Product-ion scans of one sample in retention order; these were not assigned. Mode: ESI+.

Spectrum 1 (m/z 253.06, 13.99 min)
109.052:39 126.973:23 135.074:8 137.038:7 139.134:19 156.927:11 159.095:15 161.132:17 165.067:24 177.191:12 180.137:100 185.164:46 189.026:16 197.251:10 200.138:3 206.011:14 211.036:6 214.995:25 215.754:46 217.184:36 222.132:27 225.275:87 230.025:27 235.244:77 239.304:40 250.863:19

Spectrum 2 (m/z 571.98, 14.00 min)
188.058:13 261.100:12 271.092:29 301.281:11 306.258:25 354.400:90 375.161:14 381.317:21 386.178:12 429.113:44 435.230:78 441.273:41 443.491:17 453.140:69 457.243:14 459.554:25 465.263:25 470.340:21 474.315:21 479.455:16 489.424:72 497.065:21 503.126:17 507.357:23 510.922:19 517.326:92 525.297:76 526.156:33 528.066:40 535.098:36 539.363:33 540.106:36 544.802:25 545.762:59 553.359:100 554.399:62

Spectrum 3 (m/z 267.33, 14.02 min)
107.093:5 120.995:3 159.170:4 177.084:12 197.015:17 217.230:24 235.128:100 249.063:3 253.000:3

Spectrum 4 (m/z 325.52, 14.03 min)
135.001:32 136.104:10 138.121:14 138.944:10 149.150:17 153.091:4 188.022:23 193.224:6 195.157:4 197.129:7 203.197:4 209.134:15 225.142:32 226.938:7 229.186:6 231.111:11 235.257:8 243.090:18 252.980:9 257.304:5 258.756:15 265.034:11 267.260:4 271.097:8 279.352:23 283.191:10 289.124:97 291.020:6 293.324:43 294.360:68 296.203:19 305.736:7 307.282:100 308.198:9 311.101:5 315.996:17

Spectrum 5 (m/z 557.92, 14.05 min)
187.971:19 218.981:34 231.809:7 240.864:41 247.156:15 251.091:11 318.169:50 338.406:6 339.738:19 340.341:100 379.030:9 398.201:18 421.364:13 422.421:31 437.363:17 439.869:21 442.859:17 444.185:38 466.357:13 471.802:10 475.058:58 485.495:7 497.279:10 498.276:25 500.141:30 504.573:38 512.507:14 513.142:15 514.226:45 519.850:52 521.156:60 525.115:14 529.035:19 539.170:61 540.330:23 556.091:6

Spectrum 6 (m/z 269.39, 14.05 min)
104.925:5 117.101:4 130.144:8 135.145:12 136.133:12 158.875:20 162.175:4 167.078:13 173.177:9 178.211:100 184.211:17 187.125:24 188.038:18 188.787:6 194.201:8 199.112:13 205.116:27 208.789:12 213.049:11 219.279:8 223.284:23 227.239:9 232.094:5 233.236:69 237.755:18 251.139:84 253.047:24

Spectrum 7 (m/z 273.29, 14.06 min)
94.979:3 135.063:4 136.060:5 145.164:5 159.186:6 160.958:4 167.132:4 171.064:10 174.046:8 175.118:3 177.067:4 185.033:6 188.060:15 191.101:3 199.246:4 201.054:42 202.039:100 213.188:13 215.068:4 217.155:4 227.272:13 231.060:3 237.181:20 245.076:9 255.148:55

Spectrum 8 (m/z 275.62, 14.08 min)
90.935:8 104.947:18 118.948:29 121.023:7 131.077:13 133.107:28 135.159:6 143.124:6 145.048:29 147.100:32 149.014:8 157.189:13 159.127:61 161.140:29 171.028:8 173.209:36 174.195:10 183.078:20 185.063:8 187.063:11 187.909:7 191.111:18 197.136:17 199.114:6 201.110:15 202.251:20 203.182:9 212.920:7 215.158:18 229.159:20 233.146:10 239.204:52 240.241:10 257.158:100 258.138:9 264.729:13

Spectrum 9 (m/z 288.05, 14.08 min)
99.973:8 134.086:10 135.076:3 142.059:6 174.839:9 176.174:3 177.100:13 178.041:6 188.174:42 189.025:54 190.005:100 191.083:10 204.110:5 219.013:7 220.197:20 221.103:20 270.156:6

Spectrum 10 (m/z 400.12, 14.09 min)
138.028:13 170.028:32 185.843:5 188.037:55 205.177:24 241.144:13 303.691:5 340.240:5 361.304:5 363.011:4 364.046:7 368.318:67 372.229:4 381.225:6 382.421:4 384.239:100 384.967:28 391.161:13

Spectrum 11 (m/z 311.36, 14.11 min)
97.094:3 121.086:25 129.005:6 135.181:17 139.102:4 142.964:4 151.011:21 156.943:15 158.984:7 168.052:20 168.995:19 174.992:4 177.015:5 185.142:5 199.067:6 208.976:14 211.190:4 214.141:16 228.204:17 241.304:16 244.735:7 251.061:9 252.161:13 255.284:5 265.190:8 266.116:33 275.236:20 283.161:20 284.118:16 293.251:100 301.904:8

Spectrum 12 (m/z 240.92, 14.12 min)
94.985:7 100.102:100 109.869:5 157.125:6 173.213:3 181.181:22 185.176:3 188.011:43 199.143:14 205.148:16 212.803:55 223.209:71

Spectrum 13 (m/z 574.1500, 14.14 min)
354.069:18 354.759:11 355.777:11 380.175:5 404.486:5 412.334:3 457.395:4 510.428:100 524.813:4

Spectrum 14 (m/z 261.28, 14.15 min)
85.044:32 112.896:30 114.993:11 118.997:4 120.933:4 133.108:3 143.108:4 145.155:4 147.076:51 149.164:6 159.019:7 160.982:21 163.067:3 169.052:6 173.070:17 175.115:10 177.061:9 178.892:4 183.238:6 185.210:3 187.172:17 189.146:4 191.077:7 199.053:7 201.122:15 203.166:23 215.059:18 219.253:4 225.255:22 233.009:7 243.160:100

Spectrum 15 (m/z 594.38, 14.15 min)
233.091:9 323.154:5 348.308:4 354.161:26 355.266:9 373.383:4 407.501:6 477.280:42 478.271:7 493.308:9 495.319:17 496.342:8 521.370:4 535.563:19 536.402:100 537.347:44 549.359:10 550.615:8 551.382:19 552.381:9 576.414:3

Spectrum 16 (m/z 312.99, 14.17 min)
105.059:5 124.079:15 127.908:7 131.030:5 149.078:41 154.924:37 161.024:10 163.169:9 175.130:27 175.903:16 186.187:4 188.052:100 190.955:6 199.137:4 200.903:7 205.017:90 231.258:56 233.151:15 243.189:21 249.025:20 267.088:18 275.280:28 281.192:35 282.296:5 283.252:28 285.051:11 292.287:5 301.697:4 303.745:33

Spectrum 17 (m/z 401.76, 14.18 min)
139.074:6 170.191:28 188.031:28 189.129:15 190.231:25 204.881:13 206.051:8 206.912:21 212.897:7 294.114:6 319.368:8 324.901:4 331.211:4 343.136:3 344.228:4 368.431:15 369.241:44 373.114:5 374.248:3 383.231:18 384.743:24 385.417:100 386.783:4 392.187:8

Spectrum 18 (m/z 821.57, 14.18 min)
480.309:4 503.353:4 549.308:24 550.375:7 561.509:17 562.567:5 581.409:15 582.458:5 690.397:8 691.447:5 699.557:8 704.490:54 705.524:24 715.388:8 720.489:5 722.531:8 736.574:6 748.486:5 749.511:15 750.463:4 762.503:10 763.506:100 764.517:38 778.591:4 789.497:15 790.521:5

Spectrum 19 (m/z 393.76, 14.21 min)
137.995:16 170.068:75 171.194:6 186.148:5 188.030:98 189.039:10 199.036:6 205.009:53 206.031:5 227.022:27 228.157:3 280.246:10 291.329:8 361.402:98 362.407:9 377.195:100 377.918:55 384.247:12 385.008:5

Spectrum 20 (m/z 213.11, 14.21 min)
68.951:8 82.946:5 96.965:9 107.019:16 127.114:8 129.162:6 145.045:15 147.007:14 150.942:4 167.012:6 169.142:17 171.212:100 185.054:20 195.212:17 198.044:11

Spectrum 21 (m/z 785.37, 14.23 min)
374.124:12 559.208:85 753.449:100

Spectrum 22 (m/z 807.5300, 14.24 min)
480.304:4 520.448:3 547.409:18 548.672:7 549.428:17 550.442:8 581.366:13 582.458:5 685.493:9 690.464:60 691.499:21 701.444:8 706.462:4 708.492:8 709.429:3 722.502:6 734.547:3 748.599:12 749.507:100 750.507:41 762.437:4 764.418:3 775.489:13 776.617:6

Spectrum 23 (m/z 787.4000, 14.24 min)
374.086:9 375.117:8 559.230:35 560.231:92 561.310:14 754.448:100 755.450:30

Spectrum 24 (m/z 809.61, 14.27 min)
547.669:9 548.540:13 549.448:10 550.388:18 551.405:9 581.431:6 582.379:13 583.399:5 686.537:8 687.524:3 690.436:9 691.460:55 692.461:23 693.520:5 702.530:7 703.481:3 707.480:5 709.498:8 723.661:6 735.559:4 749.636:26 750.518:100 751.477:49 752.483:11 776.458:13 777.523:6

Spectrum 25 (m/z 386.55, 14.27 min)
124.155:3 138.111:4 156.177:4 170.052:14 185.110:7 187.982:55 189.003:6 204.981:72 206.006:8 213.053:14 226.864:5 280.133:7 290.257:4 325.904:7 349.258:8 350.309:4 369.341:6 370.260:100 370.932:36 375.163:4

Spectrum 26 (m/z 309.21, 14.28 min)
150.938:4 157.142:3 163.013:3 166.153:3 175.057:6 177.866:5 198.077:5 273.106:19 277.339:30 291.105:100 292.241:3

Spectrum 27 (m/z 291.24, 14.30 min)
119.094:4 132.997:5 135.098:5 147.087:5 157.046:11 168.899:6 175.090:29 176.978:6 185.145:4 189.135:15 220.867:3 229.036:4 231.229:6 245.191:8 255.221:24 273.247:100

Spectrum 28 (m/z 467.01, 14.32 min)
215.227:5 217.032:8 235.078:14 315.193:5 317.013:6 331.036:4 333.178:22 349.276:43 351.096:6 353.337:16 385.188:50 387.330:28 407.255:6 420.991:3 429.071:29 431.152:100 434.403:9 435.505:6 449.072:16

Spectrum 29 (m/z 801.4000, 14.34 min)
374.012:8 375.165:8 559.138:32 560.156:73 561.213:16 658.347:3 768.448:100 769.538:34

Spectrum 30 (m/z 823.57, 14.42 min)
480.251:12 549.693:13 550.435:23 551.337:10 561.538:14 562.543:17 581.581:9 582.498:15 690.492:15 691.500:60 692.459:21 693.558:5 700.516:8 701.602:5 704.747:12 705.561:35 706.596:13 707.522:11 708.512:6 709.524:9 716.623:11 717.595:5 723.432:6 737.494:12 748.626:11 749.656:44 750.508:100 751.523:37 752.548:8 762.697:10 763.605:24 764.481:61 765.466:31 766.521:8 790.561:24 791.465:12

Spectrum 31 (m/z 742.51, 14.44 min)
380.373:5 397.399:6 421.256:32 422.370:7 542.417:5 593.526:6 621.438:34 622.443:6 639.676:5 655.491:8 680.563:18 681.653:4 724.451:100 725.490:17

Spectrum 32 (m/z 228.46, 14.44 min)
69.997:17 87.882:100 102.013:17 151.036:11 172.188:3 183.901:4 192.203:16 193.159:6 210.263:13 213.197:3

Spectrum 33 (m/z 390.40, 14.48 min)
117.052:6 119.115:8 129.071:4 134.992:100 135.873:13 136.948:5 141.056:5 150.984:74 152.039:11 169.021:28 170.102:5 171.205:5 180.185:3 184.132:4 211.028:4 215.210:5 221.199:11 253.217:5 256.230:5 258.192:5 290.226:82 291.357:21 293.224:6 321.310:14 331.136:6 333.130:4 341.235:6 346.422:4 350.412:5 355.380:7 358.142:7 359.402:10 361.380:8 372.192:25 373.264:21 378.017:4

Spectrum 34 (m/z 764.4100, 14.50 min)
243.071:3 286.088:34 287.200:4 364.221:5 421.232:23 500.372:4 522.466:4 546.447:6 564.350:79 565.444:20 621.393:100 622.515:8 661.492:29 662.748:3 664.542:8 677.436:5 730.379:10 731.505:4 744.407:7 746.486:23 747.519:9

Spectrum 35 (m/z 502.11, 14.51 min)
198.074:3 223.191:5 281.081:3 287.226:60 305.052:100 344.409:6 345.105:78 438.322:3 484.383:8

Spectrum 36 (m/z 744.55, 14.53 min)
380.317:3 397.311:3 398.328:4 421.334:16 422.313:18 423.337:3 543.417:5 594.581:4 621.414:8 622.447:33 623.498:5 640.535:5 656.349:6 681.462:14 682.511:4 725.424:100 726.449:28

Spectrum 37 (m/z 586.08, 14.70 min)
255.086:5 271.293:5 368.166:19 412.083:18 425.385:6 450.370:3 451.229:10 467.942:4 468.546:5 481.056:4 493.357:6 497.076:5 503.406:5 504.173:3 505.180:3 518.346:5 519.562:100 520.555:22 521.389:41 522.522:6 535.555:6 537.896:3 550.663:4 553.288:6 566.803:4 567.531:4 568.403:10 571.284:17 571.890:6 572.585:4

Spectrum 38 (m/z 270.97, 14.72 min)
146.150:3 201.048:6 211.166:6 215.189:7 226.167:86 228.074:15 243.187:100 252.080:3 253.158:30 254.115:5 256.124:26 262.217:3

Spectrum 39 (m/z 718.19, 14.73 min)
561.238:8 579.306:53 582.229:42 597.384:100 601.027:3 641.025:4 681.798:5 682.432:22 699.791:26 700.500:78

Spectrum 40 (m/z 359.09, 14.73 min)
160.140:4 217.891:17 245.267:7 255.272:11 259.163:8 261.746:6 263.167:7 282.903:9 303.181:6 321.037:11 323.237:13 331.373:4 332.363:6 341.338:100

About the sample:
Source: Hyalidium penicilliforme
MS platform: LTQ Advantage Max spectrometer
Method: LTQ Advantage Max
Data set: Cyanobacteria, Hyalidium penicilliforme
